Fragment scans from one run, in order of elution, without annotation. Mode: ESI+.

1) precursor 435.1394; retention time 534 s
229.0308,0.011|351.0711,0.025|367.0654,0.013|369.0806,0.043|371.0945,0.028|389.1070,0.211|390.1110,0.024|394.1109,0.110|395.1139,0.014|407.1181,0.663|408.1213,0.076|412.1231,1.000|413.1257,0.133|430.1339,0.598|431.1365,0.083|435.1392,0.148

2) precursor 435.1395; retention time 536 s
69.0445,0.021|269.0981,0.011|285.0933,0.013|351.0711,0.034|353.0833,0.022|367.0658,0.021|369.0815,0.113|371.0948,0.027|379.0870,0.012|387.0927,0.019|389.1074,0.305|390.1114,0.020|392.0979,0.013|394.1119,0.073|407.1183,1.000|408.1213,0.055|412.1234,0.782|413.1262,0.047|425.1290,0.014|430.1343,0.508|431.1391,0.032|435.1397,0.116

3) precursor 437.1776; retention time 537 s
193.0129,0.033|205.0512,0.039|217.0488,0.030|218.0599,0.244|219.0674,0.457|231.0670,0.085|232.0751,0.466|233.0827,0.131|235.0628,0.050|246.0904,0.045|273.1150,0.057|274.1223,0.115|286.9849,0.031|297.0057,0.029|299.0247,0.067|311.0236,0.099|313.0390,0.066|315.0177,0.033|334.1656,0.047|353.0690,0.078|371.0832,0.055|391.1056,0.126|396.1076,0.062|408.1227,0.073|409.1169,0.705|414.1220,0.525|427.1283,0.065|432.1337,1.000

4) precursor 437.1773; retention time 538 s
205.0515,0.039|218.0598,0.231|219.0673,0.522|221.0799,0.036|231.0674,0.096|232.0750,0.448|233.0830,0.143|235.0624,0.042|246.0912,0.042|273.1147,0.058|274.1222,0.129|275.1294,0.027|297.0061,0.028|299.0242,0.100|311.0235,0.113|313.0405,0.070|325.0398,0.042|334.1653,0.031|353.0695,0.097|371.0806,0.063|391.1060,0.129|396.1126,0.054|408.1211,0.068|409.1172,0.698|414.1226,0.459|427.1285,0.056|431.1348,0.031|432.1337,1.000

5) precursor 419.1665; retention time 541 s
64.9096,0.180|69.9780,0.176|135.0405,0.164|139.1219,0.155|228.0349,0.164|307.0816,0.175|391.1452,1.000|409.1559,0.488

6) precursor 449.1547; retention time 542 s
96.9299,0.070|122.9162,0.074|143.9053,0.084|150.8233,0.087|318.3319,0.092|327.7795,0.079|361.2686,0.192|369.0813,0.157|385.3149,0.081|391.2421,0.098|407.1154,0.267|408.1220,0.174|421.1334,0.541|426.1370,1.000|444.1479,0.668

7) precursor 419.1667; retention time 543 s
57.0834,0.235|69.0236,0.279|87.9146,0.215|113.9572,0.229|133.8847,0.224|156.9862,0.203|182.8352,0.249|207.7599,0.215|221.8123,0.241|314.9562,0.240|333.1270,0.236|347.2195,0.245|349.2625,0.259|361.2328,0.610|391.1426,1.000|409.1547,0.539|417.2048,0.240

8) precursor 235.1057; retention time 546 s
111.0533,0.166|151.0388,0.468|235.1058,1.000

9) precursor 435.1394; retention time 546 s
207.1355,0.010|263.1614,0.012|277.1777,0.010|312.9454,0.011|319.1863,0.011|333.2033,0.011|347.2898,0.015|351.0677,0.012|353.0822,0.029|365.0713,0.026|367.0653,0.015|369.0807,0.137|371.0933,0.022|375.2474,0.022|377.2290,0.011|377.2657,0.026|387.0898,0.029|389.1068,0.284|392.0948,0.015|394.1104,0.036|407.1177,1.000|412.1228,0.291|417.2974,0.010|425.1280,0.014|430.1339,0.219|431.1506,0.017|435.1442,0.040

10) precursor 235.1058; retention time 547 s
111.0532,0.173|151.0386,0.466|235.1056,1.000

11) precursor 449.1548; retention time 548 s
235.1304,0.025|247.1681,0.021|268.9942,0.022|277.1412,0.028|277.1779,0.020|279.1569,0.017|291.1922,0.037|299.0029,0.047|313.0170,0.056|327.0334,0.033|333.2053,0.017|347.2906,0.033|361.2709,0.030|365.0850,0.036|369.0823,0.027|375.2512,0.030|383.0963,0.085|385.1143,0.033|387.2866,0.023|389.2277,0.056|389.2664,0.042|391.2435,0.038|403.1221,0.152|408.1260,0.098|421.1333,0.640|426.1388,1.000|431.2750,0.041|444.1495,0.833

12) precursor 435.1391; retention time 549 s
115.9139,0.024|149.1314,0.027|149.1425,0.025|170.9453,0.023|207.1353,0.038|251.1238,0.035|277.1762,0.025|319.1867,0.038|319.2238,0.038|333.2002,0.036|333.2389,0.024|347.2878,0.059|361.2330,0.042|363.2146,0.027|369.0816,0.130|371.0966,0.036|375.2104,0.049|375.2481,0.148|377.2314,0.102|377.2660,0.131|379.0869,0.030|389.1053,0.290|394.1138,0.038|407.1172,1.000|412.1216,0.326|417.2997,0.028|425.1236,0.028|430.1336,0.257

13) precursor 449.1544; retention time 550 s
235.1295,0.022|277.1398,0.021|277.1766,0.023|289.2122,0.020|291.1906,0.027|299.0030,0.064|313.0187,0.034|317.0131,0.033|319.1867,0.025|327.0326,0.062|347.2895,0.026|361.2338,0.020|365.0849,0.043|367.1043,0.034|375.2480,0.027|383.0957,0.188|385.1141,0.028|389.2256,0.044|389.2647,0.036|391.2430,0.025|403.1218,0.225|408.1267,0.142|421.1329,0.939|426.1379,1.000|431.2734,0.042|444.1485,0.817|445.1637,0.020|449.1605,0.182

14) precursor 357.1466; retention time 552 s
247.1337,0.007|296.2940,0.124|357.1462,1.000

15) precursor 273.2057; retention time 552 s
66.0039,0.052|90.0545,1.000|91.0576,0.243|109.1006,0.049|123.9695,0.056|146.1618,0.049|160.0115,0.054|173.9193,0.051|187.1513,0.047|219.1174,0.055|255.1720,0.099

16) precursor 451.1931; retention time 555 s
205.0510,0.063|210.1838,0.044|219.0670,0.050|231.0662,0.058|232.0748,0.093|233.0829,0.125|245.0823,0.062|246.0905,0.177|247.0987,0.116|260.1053,0.110|261.1129,0.051|287.1275,0.065|288.1378,0.092|299.0218,0.050|311.0251,0.076|313.0373,0.073|325.0373,0.093|327.0539,0.044|339.0533,0.047|348.1825,0.103|367.0838,0.082|385.0928,0.065|405.1194,0.094|410.1273,0.059|422.1358,0.066|423.1323,0.546|428.1379,0.468|446.1491,1.000

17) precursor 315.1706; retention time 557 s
114.9611,0.044|115.9673,0.020|116.9736,0.015|153.1022,0.044|154.1083,0.500|155.1120,0.040|170.0854,0.904|171.0891,0.075|181.0864,0.024|186.1647,0.041|216.1567,0.009|283.1140,0.011|315.1705,1.000

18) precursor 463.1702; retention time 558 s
58.0533,0.040|72.0672,0.043|101.0211,0.046|109.0052,0.046|146.0712,0.045|219.1704,0.047|254.9783,0.116|268.9931,0.074|301.1590,0.070|351.0254,0.047|355.0657,0.042|375.2864,0.275|379.1031,0.108|383.0960,0.237|386.2711,0.056|397.1123,0.319|403.1229,0.089|417.1395,0.130|421.1347,0.101|422.1428,0.193|428.4741,0.074|435.1482,0.546|436.0439,0.051|440.1544,0.971|445.2907,0.056|458.1638,1.000

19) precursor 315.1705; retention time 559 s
114.9610,0.028|115.9672,0.013|116.9736,0.011|153.1021,0.034|154.1083,0.353|155.1120,0.020|169.0793,0.007|170.0854,0.688|171.0890,0.038|181.0864,0.018|186.1646,0.032|216.1561,0.007|283.1148,0.011|315.1704,1.000

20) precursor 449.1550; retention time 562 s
229.0309,0.011|285.0925,0.012|299.1084,0.011|365.0864,0.018|367.0984,0.025|379.0898,0.011|381.0807,0.019|383.0971,0.128|385.1089,0.027|401.1080,0.026|403.1228,0.254|406.1128,0.017|408.1267,0.043|421.1338,1.000|426.1389,0.336|439.1464,0.016|444.1500,0.261|445.1693,0.017|449.1551,0.054

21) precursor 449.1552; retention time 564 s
299.1093,0.015|365.0852,0.014|367.0989,0.031|379.0869,0.010|381.0808,0.018|383.0964,0.137|385.1089,0.025|393.1004,0.012|401.1089,0.023|403.1224,0.279|406.1116,0.016|408.1290,0.028|421.1333,1.000|426.1385,0.269|439.1451,0.018|444.1496,0.217|445.1697,0.017|449.1544,0.045

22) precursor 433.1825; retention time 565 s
65.9071,0.151|77.8998,0.166|84.0613,0.169|119.8928,0.150|191.7684,0.169|303.7275,0.164|329.9521,0.157|345.2755,0.758|371.2916,0.346|375.2502,0.178|405.1599,1.000|415.2800,0.983|423.1716,0.442|427.9759,0.160

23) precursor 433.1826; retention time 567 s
56.9107,0.147|66.0088,0.162|140.1335,0.153|145.0288,0.162|149.9830,0.249|192.1789,0.154|319.1862,0.360|327.7982,0.175|345.2755,0.566|362.9196,0.171|371.2924,0.185|373.2335,0.190|397.2505,0.189|405.1588,0.743|415.2743,1.000|423.1726,0.350|423.4280,0.187

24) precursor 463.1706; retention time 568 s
61.0729,0.043|61.9696,0.036|86.9721,0.042|89.9205,0.042|104.0740,0.049|132.0123,0.039|188.8901,0.047|197.1226,0.047|228.9061,0.040|329.1547,0.051|379.0974,0.121|383.0963,0.394|397.1113,0.367|401.1073,0.045|405.2948,0.068|406.1118,0.050|417.1391,0.261|420.1275,0.081|421.1295,0.129|422.1385,0.113|435.1483,1.000|440.1543,0.927|458.1638,0.863|463.1653,0.134

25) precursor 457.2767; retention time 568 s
53.9852,0.038|76.8771,0.048|92.9540,0.039|198.1425,0.046|239.1403,0.105|241.7881,0.045|242.1393,0.135|256.0790,0.046|296.9751,0.048|355.2220,0.126|393.1200,0.051|411.1318,0.185|425.2631,1.000|429.1250,0.078|441.8910,0.044|457.2782,0.366

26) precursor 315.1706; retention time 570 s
114.9608,0.030|115.9672,0.011|116.9735,0.011|153.1018,0.031|154.1081,0.337|170.0853,0.656|181.0866,0.020|186.1643,0.029|216.1562,0.009|251.0584,0.008|283.1150,0.015|297.3339,0.119|315.1702,1.000

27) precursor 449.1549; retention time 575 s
312.9482,0.012|336.9828,0.029|355.0674,0.010|365.0816,0.012|367.1000,0.037|379.0872,0.019|381.0800,0.015|383.0962,0.160|385.1111,0.050|393.0469,0.050|393.1028,0.014|401.1076,0.028|403.1225,0.396|406.1116,0.016|408.1274,0.020|421.1332,1.000|426.1383,0.148|439.1444,0.013|444.1491,0.106|445.1694,0.016|449.1547,0.013

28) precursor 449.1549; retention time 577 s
193.0830,0.013|291.2279,0.015|321.2404,0.015|367.0972,0.050|379.0844,0.018|381.0789,0.017|383.0960,0.143|385.1076,0.039|389.2643,0.026|393.0996,0.017|401.1053,0.027|403.1221,0.343|408.1295,0.025|420.1365,0.013|421.1330,1.000|426.1380,0.149|439.1423,0.026|444.1498,0.129|445.1652,0.024|449.1500,0.028

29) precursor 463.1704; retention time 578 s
129.9954,0.017|131.0856,0.028|134.9522,0.019|200.9813,0.018|235.1290,0.021|299.0024,0.050|313.0184,0.045|327.0359,0.041|331.0287,0.017|340.8821,0.017|341.0490,0.044|379.1024,0.036|383.0934,0.033|395.0958,0.036|397.1110,0.190|399.1313,0.030|401.3002,0.019|403.2429,0.036|403.2823,0.042|405.2958,0.035|415.1283,0.019|417.1366,0.253|420.1270,0.019|422.1417,0.112|435.1483,1.000|440.1534,0.889|458.1643,0.826|463.1743,0.128

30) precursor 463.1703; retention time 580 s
57.0777,0.012|124.9498,0.012|144.9583,0.011|234.0413,0.010|265.0108,0.011|291.2301,0.011|298.9997,0.020|312.0482,0.015|323.2516,0.013|359.0590,0.012|375.2523,0.022|379.1011,0.048|381.1193,0.020|383.0954,0.035|395.0931,0.019|397.1116,0.201|399.1239,0.034|403.2794,0.037|415.1219,0.032|417.1383,0.249|420.1263,0.020|422.1427,0.079|435.1487,1.000|440.1538,0.596|453.1530,0.035|458.1644,0.536|459.1761,0.020|463.1753,0.094

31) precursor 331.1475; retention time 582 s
70.0558,0.033|94.8683,0.040|121.1016,0.044|145.9900,0.210|154.1079,0.314|164.0003,0.516|170.0853,0.479|179.0529,0.396|186.1641,0.381|196.0203,0.041|202.1414,0.671|212.0375,0.038|217.1589,0.046|234.1144,0.098|249.0471,0.041|261.1270,0.147|331.1475,1.000

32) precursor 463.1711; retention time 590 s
297.1300,0.011|379.1017,0.029|381.1136,0.022|395.0967,0.021|397.1125,0.124|399.1259,0.021|407.1171,0.011|415.1230,0.023|417.1384,0.251|420.1298,0.019|422.1427,0.068|434.1538,0.010|435.1494,1.000|436.1522,0.018|440.1544,0.579|441.1561,0.012|453.1600,0.013|458.1653,0.436|459.1835,0.022|463.1710,0.122

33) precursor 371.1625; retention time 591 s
371.1617,1.000|371.2753,0.102

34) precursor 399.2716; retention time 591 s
73.0916,0.028|83.0855,0.028|95.9477,0.027|142.8921,0.031|143.0106,0.029|199.0718,0.111|255.0078,0.029|257.2590,0.029|296.2943,0.082|307.2202,0.026|327.1255,0.027|369.3717,0.026|399.2713,1.000

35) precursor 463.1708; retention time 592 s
297.1284,0.010|379.1012,0.019|381.1144,0.031|395.0963,0.019|397.1123,0.139|399.1257,0.023|415.1228,0.025|417.1384,0.290|420.1287,0.018|422.1425,0.037|435.1494,1.000|440.1545,0.312|453.1596,0.015|458.1653,0.228|459.1851,0.023|463.1727,0.053

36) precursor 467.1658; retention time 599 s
62.9814,0.012|198.9643,0.358|220.0547,0.019|224.9434,0.016|234.0704,0.025|242.9540,0.291|301.0189,0.014|311.0892,0.511|312.0925,0.017|313.0187,0.019|329.1002,0.012|337.0675,0.016|355.0789,1.000|356.0819,0.039|383.0992,0.011|439.1460,0.041|462.1617,0.010

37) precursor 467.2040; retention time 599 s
62.9814,0.011|133.0646,0.013|198.9644,0.356|220.0545,0.010|224.9432,0.022|234.0708,0.014|242.9541,0.300|311.0894,0.481|312.0926,0.036|313.0203,0.014|329.1003,0.011|337.0688,0.018|355.0790,1.000|356.0823,0.085|439.1452,0.025|467.2040,0.966

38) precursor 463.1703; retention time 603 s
131.0481,0.012|312.9433,0.012|369.0804,0.012|379.0899,0.018|381.1151,0.053|393.1016,0.019|395.0938,0.015|397.1118,0.153|399.1266,0.097|415.1239,0.022|417.1381,0.508|420.1289,0.018|422.1424,0.022|435.1486,1.000|440.1541,0.123|453.1571,0.016|458.1653,0.072|459.1861,0.023

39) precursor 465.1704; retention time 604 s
195.0670,0.083|204.0441,0.258|205.0519,0.116|217.0518,0.067|218.0595,0.421|260.1063,0.070|273.1140,0.085|285.0081,0.204|297.0083,0.413|299.0240,0.189|301.0038,0.107|301.1454,0.095|302.1529,0.065|303.0192,0.070|311.0239,0.230|325.0396,0.199|339.0558,0.186|353.0710,0.171|371.0803,0.063|381.1022,0.254|383.1172,0.076|395.1021,0.131|399.1122,0.114|419.1390,0.181|437.1487,1.000|442.1544,0.073|455.1596,0.102|460.1652,0.114

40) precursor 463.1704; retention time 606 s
312.9471,0.013|355.0633,0.011|369.0807,0.016|379.0836,0.019|381.1156,0.044|393.1026,0.019|395.0964,0.014|397.1123,0.173|399.1269,0.104|415.1238,0.026|417.1384,0.541|420.1262,0.015|422.1433,0.029|435.1492,1.000|440.1546,0.122|453.1588,0.014|458.1649,0.081|459.1855,0.022

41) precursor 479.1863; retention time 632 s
191.0359,0.156|219.0668,0.058|246.0905,0.193|247.0983,0.087|260.1063,0.448|261.1143,0.277|273.1146,0.060|274.1219,0.523|275.1295,0.187|282.9922,0.059|287.1299,0.064|288.1372,0.120|297.0072,0.060|301.0045,0.066|315.1612,0.098|316.1684,0.213|327.0551,0.070|339.0540,0.095|341.0702,0.095|353.0705,0.071|355.0865,0.073|395.1167,0.106|433.1514,0.063|451.1643,0.571|456.1695,0.315|469.1741,0.080|474.1803,1.000|479.1871,0.134

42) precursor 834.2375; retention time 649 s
91.0569,0.288|149.0446,0.142|167.0550,0.535|221.0835,0.151|225.0422,0.250|239.0943,0.794|240.0943,0.258|241.0912,0.223|268.9767,0.078|281.0498,0.079|285.0082,0.219|299.0608,1.000|300.0613,0.360|301.0584,0.425|303.0192,0.119|344.9745,0.159|355.0689,0.791|356.0696,0.428|357.0670,0.526|359.0269,0.399|360.0276,0.203|361.0250,0.314|373.0805,0.156|375.0769,0.083|415.0348,0.099|416.0328,0.081|417.0320,0.099|420.9918,0.081

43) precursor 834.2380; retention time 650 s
91.0570,0.306|149.0445,0.184|167.0551,0.504|221.0839,0.147|225.0426,0.275|239.0945,0.784|240.0958,0.241|241.0919,0.203|268.9773,0.090|285.0089,0.205|299.0610,1.000|300.0615,0.389|301.0587,0.397|303.0197,0.151|344.9746,0.140|345.9748,0.094|346.9740,0.102|355.0692,0.824|356.0696,0.423|357.0673,0.591|359.0275,0.444|360.0280,0.202|361.0254,0.282|373.0795,0.142|374.0822,0.086|375.0776,0.099|415.0355,0.107|417.0345,0.124

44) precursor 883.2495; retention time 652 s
56.0006,0.752|58.9201,0.754|92.9012,0.797|102.0792,0.871|182.2043,0.808|387.1313,0.942|458.0751,0.871|558.6726,1.000|609.6575,0.883|726.4123,0.819

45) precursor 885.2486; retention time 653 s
60.0731,0.751|66.0796,0.835|92.9841,0.938|123.8362,0.851|144.9870,0.884|159.9394,0.923|394.0996,0.957|525.6720,1.000|532.8754,0.923|580.8694,0.982|703.3458,0.864|862.2496,0.991

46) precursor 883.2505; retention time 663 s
58.0809,0.700|143.0763,0.687|216.0335,0.792|306.6872,0.664|376.1584,0.785|386.3245,1.000|411.1346,0.670|421.4262,0.941|434.4554,0.643|522.0944,0.749|527.1994,0.731|567.3108,0.711|641.6478,0.747|708.3798,0.757|757.9803,0.768|797.0471,0.811|881.7380,0.704

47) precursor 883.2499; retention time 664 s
53.9789,0.859|62.0168,0.883|84.9621,0.890|109.8418,0.852|119.1186,0.803|327.9612,0.830|493.8577,0.924|717.5087,0.897|881.7315,1.000

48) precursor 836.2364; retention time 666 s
91.0569,0.395|149.0449,0.167|167.0550,0.713|168.0546,0.174|169.0518,0.210|225.0426,0.297|227.0413,0.171|239.0943,0.948|240.0951,0.411|241.0914,0.534|285.0089,0.164|287.0085,0.197|299.0611,0.899|300.0614,0.559|301.0583,0.981|302.0591,0.252|346.9719,0.186|355.0690,0.589|356.0699,0.576|357.0670,1.000|358.0678,0.402|359.0285,0.295|359.0663,0.222|360.0276,0.251|361.0253,0.569|362.0258,0.194|375.0780,0.203|417.0345,0.162

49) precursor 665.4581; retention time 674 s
63.9315,0.014|77.9672,0.014|79.9146,0.016|98.0893,0.014|109.1006,0.014|110.1347,0.021|174.9745,0.016|331.2257,0.018|439.2009,0.054|440.2067,0.151|441.2092,0.155|454.0019,0.017|495.2636,0.142|496.2680,0.792|497.2712,1.000|528.7231,0.016|552.3309,0.199|553.3336,0.498|609.3872,0.058

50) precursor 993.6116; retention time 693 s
117.8829,0.014|119.8828,0.012|125.8752,0.012|147.0641,0.024|201.1116,0.036|273.9056,0.014|313.2371,0.108|314.2375,0.029|323.8739,0.014|393.7096,0.014|393.8219,0.013|401.2150,0.029|424.1941,0.013|470.1806,0.013|481.2758,0.168|482.2768,0.044|535.3245,0.152|536.3250,0.066|559.3982,0.015|575.7621,0.012|651.4402,0.013|681.3828,0.110|682.3735,0.039|735.4144,0.040|736.4178,0.031|810.2491,0.013|881.4628,0.024|993.6107,1.000

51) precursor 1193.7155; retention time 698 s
52.9268,0.042|82.0590,0.049|85.0997,0.042|108.9419,0.043|139.8169,0.051|139.8275,0.044|180.1077,0.047|201.1115,0.087|262.9652,0.048|313.2379,0.215|314.2438,0.073|349.1104,0.056|401.2176,0.078|436.9355,0.054|481.2757,0.109|523.6951,0.046|535.3223,0.122|539.5745,0.045|626.2303,0.043|681.3777,0.195|682.3889,0.074|735.4189,0.166|808.7729,0.044|881.4684,0.070|935.5170,0.077|1029.7902,0.047|1135.8247,0.050|1193.7112,1.000

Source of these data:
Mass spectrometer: LTQ Orbitrap Elite
Method: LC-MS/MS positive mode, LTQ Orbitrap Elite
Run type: blank
Project: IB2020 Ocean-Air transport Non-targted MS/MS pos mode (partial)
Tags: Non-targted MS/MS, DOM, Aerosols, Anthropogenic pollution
